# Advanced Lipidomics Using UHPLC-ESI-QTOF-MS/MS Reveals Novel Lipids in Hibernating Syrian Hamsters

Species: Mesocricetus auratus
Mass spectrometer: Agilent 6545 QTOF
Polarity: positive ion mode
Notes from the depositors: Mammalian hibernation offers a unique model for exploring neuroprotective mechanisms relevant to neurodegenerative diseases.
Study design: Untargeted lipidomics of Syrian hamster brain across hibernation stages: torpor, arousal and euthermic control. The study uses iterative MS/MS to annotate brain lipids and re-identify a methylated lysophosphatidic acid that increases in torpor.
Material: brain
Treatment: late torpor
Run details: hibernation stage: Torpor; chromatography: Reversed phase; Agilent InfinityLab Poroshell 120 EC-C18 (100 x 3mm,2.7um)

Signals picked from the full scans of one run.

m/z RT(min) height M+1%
737.638 12.08 1.6e3 -
539.514 12.08 1.2e3 -
558.436 12.08 9.1e2 -
600.469 12.09 3.3e3 -
953.735 12.09 2.7e3 67
847.625 12.09 2.7e3 -
623.571 12.09 2.3e3 -
537.533 12.09 2.0e3 -
669.542 12.09 1.7e3 -
875.265 12.09 1.5e3 -
586.460 12.09 1.3e3 -
752.657 12.09 1.3e3 -
568.546 12.09 1.1e3 -
869.607 12.09 1.1e3 -
860.670 12.09 1.0e3 -
576.470 12.09 9.6e2 -
718.680 12.11 6.0e3 -
827.699 12.11 5.9e3 -
833.703 12.11 4.8e3 -
593.597 12.11 3.9e3 42
690.605 12.11 3.6e3 -
553.530 12.11 2.7e3 -
892.664 12.11 2.6e3 -
298.346 12.11 1.3e3 -
727.620 12.11 1.1e3 -
430.292 12.11 1.0e3 -
725.641 12.11 8.7e2 -
843.678 12.13 6.0e3 -
872.649 12.13 4.9e3 62
599.460 12.13 3.3e3 -
937.739 12.13 3.2e3 -
884.573 12.13 2.9e3 52
935.653 12.13 2.9e3 -
954.658 12.13 2.0e3 -
867.737 12.13 1.9e3 -
343.296 12.13 1.8e3 -
410.323 12.13 1.4e3 -
415.274 12.13 1.3e3 -
444.308 12.13 1.2e3 -
783.603 12.13 1.2e3 -
